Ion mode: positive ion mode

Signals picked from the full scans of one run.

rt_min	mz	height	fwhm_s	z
0.78	962.541	1.9e2	3	-
0.78	444.796	1.2e2	3	-
0.78	1032.523	1.1e2	3	-
0.78	1030.526	9.5e1	3	-
0.78	1214.421	8.2e1	3	1
0.78	612.713	7.4e1	3	-
0.78	1284.412	7.4e1	3	-
0.78	1124.451	6.9e1	3	-
0.79	290.841	2.5e3	2	-
0.79	542.726	1.6e3	4	1
0.79	458.766	1.2e3	4	-
0.79	292.845	8.2e2	4	-
0.79	460.766	5.9e2	4	-
0.79	626.693	2.6e2	3	-
0.79	794.614	2.0e2	3	-
0.79	964.534	1.9e2	3	-
0.79	712.651	1.6e2	3	-
0.79	634.653	1.6e2	2	-
0.79	294.845	1.1e2	3	-
0.79	462.773	1.0e2	2	-
0.79	864.589	9.9e1	3	-
0.79	700.631	8.9e1	2	-
0.79	1050.486	8.5e1	3	-
0.79	122.921	1.0e3	3	-
0.79	208.884	5.6e2	4	-
0.79	716.611	2.6e2	2	-
0.79	124.923	2.2e2	4	-
0.79	291.852	1.3e2	3	-
0.79	966.529	9.9e1	3	-
0.81	212.847	4.2e2	3	-
0.82	185.032	4.4e2	2	-
0.82	484.704	1.6e2	2	-
0.82	105.112	1.3e2	2	-
0.83	184.073	1.7e2	2	-
0.83	310.825	1.5e2	3	-
0.83	305.136	1.3e2	3	-
0.83	134.046	9.0e1	2	-
0.85	148.057	6.0e2	3	-
0.85	130.046	4.5e2	4	-
0.85	104.070	1.6e2	2	-
0.85	102.054	1.2e2	3	-
0.86	147.074	3.4e2	4	-
0.86	215.018	7.6e1	3	-
0.87	219.025	1.4e2	4	-
0.89	455.114	2.2e2	4	-
0.90	138.052	3.5e2	2	-
0.91	293.062	3.9e2	3	-
0.92	116.067	3.4e2	3	-
0.94	543.127	7.5e2	3	1
0.94	325.107	5.6e2	2	-
0.94	263.015	4.3e2	8	1
0.94	127.037	3.3e2	3	-
0.94	335.065	3.3e2	2	-
0.94	490.176	2.1e2	3	-
0.94	1065.312	1.3e2	3	-
0.94	163.059	1.2e2	3	-
0.94	712.196	1.1e2	3	-
0.94	289.091	1.1e2	3	-
0.94	123.056	9.5e1	2	-
0.94	685.239	8.7e1	2	-
0.94	279.050	8.1e1	3	-
0.94	783.211	7.6e1	2	-
0.95	383.080	5.2e2	5	1
0.95	276.118	2.5e2	4	-
0.95	738.155	2.3e2	3	-
0.95	343.125	1.9e2	3	-
0.95	145.049	1.9e2	3	-
0.95	148.061	1.6e2	4	-
0.95	163.061	1.2e2	4	-
0.95	724.201	8.2e1	3	-
0.95	476.161	8.2e1	3	-
0.95	707.207	7.6e1	3	-
0.96	348.067	6.4e2	2	-
0.96	383.077	5.1e2	4	-
0.96	365.105	2.5e2	4	1
0.96	396.037	1.3e2	6	1
0.98	517.006	7.1e1	5	-
1.00	130.076	6.4e2	2	-
1.10	277.969	1.0e2	11	-
1.12	322.969	7.0e1	9	-
1.28	118.084	9.0e1	5	-
1.30	348.067	6.1e2	3	1
1.30	131.090	1.6e2	2	-
1.34	185.006	1.6e2	7	1
1.41	150.060	9.0e1	4	-
1.42	133.032	7.4e1	5	-
1.48	169.011	1.2e2	4	-
1.49	322.085	7.2e1	5	2
1.50	337.089	3.9e2	3	2
1.50	437.973	3.1e2	4	-
1.50	129.017	2.9e2	4	1
1.50	438.978	2.5e2	2	-
1.50	139.001	2.5e2	4	1
1.50	440.983	9.2e1	3	-
1.50	111.007	8.2e1	4	-
1.50	338.089	8.2e1	4	2
1.51	393.981	3.8e2	4	-
1.51	157.012	8.9e1	4	-
1.60	141.958	7.2e1	9	-
1.77	141.959	7.4e1	12	-
